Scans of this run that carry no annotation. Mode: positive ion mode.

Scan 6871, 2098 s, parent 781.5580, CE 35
**TALL (over 30%)** 500.4868	502.5393	503.4377	518.3141	519.5282	521.1030	647.0899	683.2838	725.2828	763.2637

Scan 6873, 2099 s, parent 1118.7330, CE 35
**TALL (over 30%)** 604.4014	696.2742	728.3025	793.4441	827.4128	956.5374	1059.6272	1101.1932
**MEDIUM (5 to 30%)** 955.4327	987.2445

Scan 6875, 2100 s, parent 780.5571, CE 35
**TALL (over 30%)** 502.5899	518.3475	520.3219	762.1323
**MEDIUM (5 to 30%)** 460.1500	464.1183	489.8145	500.5478	572.9295	597.6075

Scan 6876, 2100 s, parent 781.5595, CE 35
**TALL (over 30%)** 501.7324	502.3958	503.3387	518.1453	520.4062	521.4225	698.2640	735.4269	759.3139	762.6718

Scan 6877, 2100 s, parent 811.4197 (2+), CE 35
**TALL (over 30%)** 680.6096	737.0024
**MEDIUM (5 to 30%)** 666.2305	679.9966	722.8367	736.3490	788.3281	788.9684	793.7060	1165.5126

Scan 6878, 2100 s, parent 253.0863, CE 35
**TALL (over 30%)** 151.1008
**MEDIUM (5 to 30%)** 127.1611	129.0732	152.0646	208.2135	234.8830	238.0751	239.1235
**SHORT (up to 5%)** 219.0969	224.9386

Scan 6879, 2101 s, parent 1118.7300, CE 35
**TALL (over 30%)** 448.9049	648.4899	649.3229	681.3239	751.4631	794.3513	827.4792	989.1909
**MEDIUM (5 to 30%)** 862.4961	938.5286

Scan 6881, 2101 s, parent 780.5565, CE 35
**TALL (over 30%)** 502.4048	520.0934	763.5715
**MEDIUM (5 to 30%)** 500.2945	597.5278	608.1379	617.9370	721.2287	730.3771	762.5387

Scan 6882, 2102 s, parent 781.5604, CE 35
**TALL (over 30%)** 486.8963	497.5358	500.4745	501.2504	502.4877	519.2887	520.2429	521.2582	598.3513	763.4392

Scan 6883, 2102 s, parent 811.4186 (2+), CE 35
**TALL (over 30%)** 680.3032	736.7701	737.4632
**MEDIUM (5 to 30%)** 666.2230	681.1573	722.8124	788.4124	793.6299	1066.4568	1165.5269

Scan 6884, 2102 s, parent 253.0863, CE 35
**TALL (over 30%)** 151.1502
**MEDIUM (5 to 30%)** 129.0465	207.2549	225.2119	235.1874	238.2158
**SHORT (up to 5%)** 151.9892	167.0855	197.1818	239.1823

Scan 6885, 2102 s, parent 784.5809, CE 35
**TALL (over 30%)** 503.3361	504.3419	521.3161	553.8781	599.6735	643.4721	766.1217
**MEDIUM (5 to 30%)** 498.4318	522.3240	741.5318

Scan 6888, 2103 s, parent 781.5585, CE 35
**TALL (over 30%)** 441.3385	500.5466	501.3297	502.4592	698.5334
**MEDIUM (5 to 30%)** 518.4220	521.6206	572.1169	618.5567	763.3359

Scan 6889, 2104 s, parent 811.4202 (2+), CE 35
**TALL (over 30%)** 680.2313	736.7465	737.4893
**MEDIUM (5 to 30%)** 666.3386	681.0200	722.8154	788.3322	1066.4570	1164.5405	1165.5581

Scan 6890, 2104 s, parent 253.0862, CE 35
**TALL (over 30%)** 151.1490
**MEDIUM (5 to 30%)** 129.0496	225.2190	235.2246	238.2348
**SHORT (up to 5%)** 103.0222	147.1551	155.1623	169.0486	207.0412

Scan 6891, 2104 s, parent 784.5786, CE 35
**TALL (over 30%)** 503.4715	504.5841	521.4722	522.4963	524.4467	693.9604	726.0170	732.7070	743.4948	766.5325

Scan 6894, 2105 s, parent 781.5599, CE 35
**TALL (over 30%)** 500.8220	502.5532	518.3846	520.3965	521.3630	548.9365	737.4141	762.7332
**MEDIUM (5 to 30%)** 598.2090	676.1093

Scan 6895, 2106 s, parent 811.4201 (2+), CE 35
**TALL (over 30%)** 680.2522	736.7585	737.4670
**MEDIUM (5 to 30%)** 666.2793	680.9332	722.7863	788.5400	793.7046	1066.4756	1165.5620

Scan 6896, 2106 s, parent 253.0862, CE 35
**TALL (over 30%)** 151.0242
**MEDIUM (5 to 30%)** 129.1277	152.0040	179.0217	197.1604	207.1037	225.2153	235.1466	238.1246
**SHORT (up to 5%)** 182.0894

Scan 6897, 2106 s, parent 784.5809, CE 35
**TALL (over 30%)** 504.2613	553.5447	599.4868	643.2604	720.2903	766.4699
**MEDIUM (5 to 30%)** 476.2104	502.3895	521.1071	522.0262

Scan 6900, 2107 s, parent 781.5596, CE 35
**TALL (over 30%)** 500.5042	501.4566	502.4120	503.4203	518.2392	520.3303
**MEDIUM (5 to 30%)** 521.5093	642.4407	754.7977	763.1287

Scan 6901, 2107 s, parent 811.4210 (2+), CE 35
**TALL (over 30%)** 680.4949	736.8968
**MEDIUM (5 to 30%)** 666.4271	679.8008	722.7917	737.9549	788.4875	793.7013	1165.4487	1166.5007

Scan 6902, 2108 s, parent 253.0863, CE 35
**TALL (over 30%)** 151.0214
**MEDIUM (5 to 30%)** 179.0926	185.1485	207.0865	208.2127	225.1136	235.2052	238.1712	239.1037
**SHORT (up to 5%)** 129.1256

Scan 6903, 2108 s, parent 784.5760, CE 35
**TALL (over 30%)** 503.3703	504.4468	522.1925	553.3284	599.4720	643.4351	762.8356
**MEDIUM (5 to 30%)** 447.2786	725.1819	767.0113

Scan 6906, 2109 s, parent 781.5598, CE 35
**TALL (over 30%)** 500.3187	502.4253	518.1732	520.3363	521.4442	550.6057
**MEDIUM (5 to 30%)** 501.2439	663.4404	692.3898	722.2286

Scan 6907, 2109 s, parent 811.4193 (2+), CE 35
**TALL (over 30%)** 680.1760	736.7095	737.4725
**MEDIUM (5 to 30%)** 666.2460	680.9646	722.8061	788.3474	793.6895	1164.5576	1165.5186

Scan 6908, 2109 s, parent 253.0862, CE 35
**TALL (over 30%)** 150.9984
**MEDIUM (5 to 30%)** 152.0044	235.1442	238.1507
**SHORT (up to 5%)** 167.1780	186.0346	193.8920	197.2156	208.1651	225.1724

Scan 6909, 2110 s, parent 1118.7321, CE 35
**TALL (over 30%)** 827.2885	956.4167
**MEDIUM (5 to 30%)** 581.0294	682.6405	763.6482	862.5349	869.6887	881.6522	989.1667	1043.5627

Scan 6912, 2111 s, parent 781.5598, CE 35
**TALL (over 30%)** 417.2158	500.2543	502.4343	503.4493	519.5592	520.4533	575.0011
**MEDIUM (5 to 30%)** 468.4685	721.9509	758.8729

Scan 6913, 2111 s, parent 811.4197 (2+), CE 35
**TALL (over 30%)** 680.2471	736.7516	737.5626
**MEDIUM (5 to 30%)** 666.2196	680.9675	722.7717	788.3629	794.1031	1066.4656	1165.5245

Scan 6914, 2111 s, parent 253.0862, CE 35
**TALL (over 30%)** 151.0541
**MEDIUM (5 to 30%)** 123.1181	129.1204	152.0871	179.1897	197.1457	225.2059	235.2098	238.1854
**SHORT (up to 5%)** 239.2640

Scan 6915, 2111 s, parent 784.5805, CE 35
**TALL (over 30%)** 503.2328	504.4153	505.5370	553.4990	599.5181	643.3221	686.3004	766.4715
**MEDIUM (5 to 30%)** 521.5286	613.9658

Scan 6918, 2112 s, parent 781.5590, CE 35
**TALL (over 30%)** 501.2971	502.4417	503.4501
**MEDIUM (5 to 30%)** 337.2682	439.2455	444.2291	477.5829	500.3866	521.2738	683.5750

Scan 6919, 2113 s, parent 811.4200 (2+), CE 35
**TALL (over 30%)** 680.2368	736.7247
**MEDIUM (5 to 30%)** 666.5546	680.8940	722.7772	737.5624	788.5110	793.8361	1165.4609	1222.5483

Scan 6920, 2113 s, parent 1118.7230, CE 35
**TALL (over 30%)** 827.2676	956.4631	989.2531
**MEDIUM (5 to 30%)** 682.2837	772.4486	809.7654	858.6128	869.2845	881.4891	1043.6035

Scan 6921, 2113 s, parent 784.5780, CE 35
**TALL (over 30%)** 502.4642	503.2433	521.2946	599.0853	643.4079
**MEDIUM (5 to 30%)** 553.5283	554.5269	656.0925	710.2901	751.4401

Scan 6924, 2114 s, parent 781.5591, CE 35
**TALL (over 30%)** 500.3827	502.2351	503.3713	520.3244	763.0338
**MEDIUM (5 to 30%)** 496.4816	501.3811	521.5091	597.7917	754.7414

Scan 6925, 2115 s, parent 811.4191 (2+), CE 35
**TALL (over 30%)** 680.2052	736.7410
**MEDIUM (5 to 30%)** 666.4476	681.0129	722.8240	737.4453	788.5505	1164.4768	1165.5076	1222.4773

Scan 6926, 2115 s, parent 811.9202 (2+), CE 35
**TALL (over 30%)** 680.9439	737.1441
**MEDIUM (5 to 30%)** 666.9202	680.1848	723.2408	737.9279	788.8026	794.2178	1165.5012	1166.4969

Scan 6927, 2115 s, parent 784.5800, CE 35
**TALL (over 30%)** 495.0839	502.2245	504.3391	599.4691	643.4697	738.6968	766.4656
**MEDIUM (5 to 30%)** 254.7189	612.1303	751.4918

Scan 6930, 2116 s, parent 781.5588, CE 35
**TALL (over 30%)** 500.3307	501.5673	502.8047	518.4575	519.6828	553.3538
**MEDIUM (5 to 30%)** 520.5514	661.6288	703.0385	762.9832

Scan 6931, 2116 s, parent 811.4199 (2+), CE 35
**TALL (over 30%)** 680.4235	736.9011
**MEDIUM (5 to 30%)** 666.2192	722.8450	728.1212	788.4989	793.6064	1066.4847	1164.4902	1165.4830

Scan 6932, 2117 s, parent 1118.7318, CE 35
**TALL (over 30%)** 557.2626	633.5088	707.4019	794.2102	818.4623	827.4464	938.4766	953.4644	956.5881
**MEDIUM (5 to 30%)** 1043.1611

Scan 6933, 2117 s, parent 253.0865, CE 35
**TALL (over 30%)** 151.0949
**MEDIUM (5 to 30%)** 129.0784	152.1191	185.1519	197.1476	207.2040	235.2560	238.1323
**SHORT (up to 5%)** 225.2463	226.2665

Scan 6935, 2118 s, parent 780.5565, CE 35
**TALL (over 30%)** 500.4164	502.4446	520.3027
**MEDIUM (5 to 30%)** 380.3574	517.9270	600.3012	680.6523	697.6395	734.9411	762.0240

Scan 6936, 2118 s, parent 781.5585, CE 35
**TALL (over 30%)** 469.2615	500.2957	501.3871	503.2719	521.4035	597.6551	762.9274
**MEDIUM (5 to 30%)** 502.4859	598.4591	759.8781

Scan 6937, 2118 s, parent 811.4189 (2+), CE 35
**TALL (over 30%)** 680.2328	736.7658	737.4648
**MEDIUM (5 to 30%)** 666.1868	680.9995	723.0745	788.2900	793.7101	1164.5522	1165.5327

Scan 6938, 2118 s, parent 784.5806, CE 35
**TALL (over 30%)** 503.0220	504.1118	521.4334	522.6150	560.0001	599.4367	623.3961	653.1856	741.4737	760.3092

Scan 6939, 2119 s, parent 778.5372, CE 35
**TALL (over 30%)** 470.3663	500.2803	553.4644	746.4810	760.4161
**MEDIUM (5 to 30%)** 455.4426	536.5862	672.0646	692.6011	704.1216

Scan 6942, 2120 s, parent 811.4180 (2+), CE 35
**TALL (over 30%)** 680.6231	736.7791	737.4770
**MEDIUM (5 to 30%)** 666.1857	679.9128	722.8193	788.5074	793.6072	1164.5101	1165.5535

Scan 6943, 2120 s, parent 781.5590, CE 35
**TALL (over 30%)** 500.4552	501.5074	502.3197	520.4698	548.5957	762.9094
**MEDIUM (5 to 30%)** 503.5043	648.3674	722.2670	737.5422

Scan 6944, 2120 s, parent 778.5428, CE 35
**TALL (over 30%)** 500.3683	518.1887	553.9626	564.6492	703.8298	760.4875
**MEDIUM (5 to 30%)** 255.1590	638.8317	678.3843	728.3709

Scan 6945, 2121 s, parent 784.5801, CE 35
**TALL (over 30%)** 503.1450	504.3411	559.3943	599.5162	643.4966	671.0801	710.9836	766.2857
**MEDIUM (5 to 30%)** 522.1985	681.0190

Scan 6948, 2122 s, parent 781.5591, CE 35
**TALL (over 30%)** 501.5303	503.4131	520.3792	553.7039
**MEDIUM (5 to 30%)** 500.2981	504.6674	616.8608	700.4866	737.7739	768.9489

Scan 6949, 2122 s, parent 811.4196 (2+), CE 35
**TALL (over 30%)** 680.2645	736.9842
**MEDIUM (5 to 30%)** 666.2670	680.9871	723.0508	788.5008	1066.4812	1164.5369	1165.5322	1222.5430

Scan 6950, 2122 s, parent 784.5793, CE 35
**TALL (over 30%)** 503.3605	504.4211	506.4088	522.4529	599.4519	600.9165	642.1038	719.3336	766.4578	768.3190

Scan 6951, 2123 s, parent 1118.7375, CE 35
**TALL (over 30%)** 486.5723	956.2993	1100.0637
**MEDIUM (5 to 30%)** 514.4384	668.7200	816.4934	827.5018	838.4769

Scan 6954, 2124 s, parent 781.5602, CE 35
**TALL (over 30%)** 500.1702	501.4992	502.4122	503.4413	518.2244	520.5687	521.4284	549.3412	736.8466	762.9744

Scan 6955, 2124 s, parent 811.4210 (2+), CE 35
**TALL (over 30%)** 680.2173	736.8242
**MEDIUM (5 to 30%)** 666.2170	680.9638	722.9977	737.5327	788.2969	793.6097	1164.5066	1165.5098

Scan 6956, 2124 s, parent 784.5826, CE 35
**TALL (over 30%)** 503.4301	504.3935	520.5792	522.1444	599.4237	643.2508	675.9045	686.7340	740.2159	748.1876

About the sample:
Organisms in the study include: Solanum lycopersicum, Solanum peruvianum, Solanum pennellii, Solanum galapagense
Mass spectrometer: LTQ-FT (Thermo Fisher Scientific)
Sample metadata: organism: Solanum lycopersicum; tissue: fruit; cultivar: Furikoma
Dataset: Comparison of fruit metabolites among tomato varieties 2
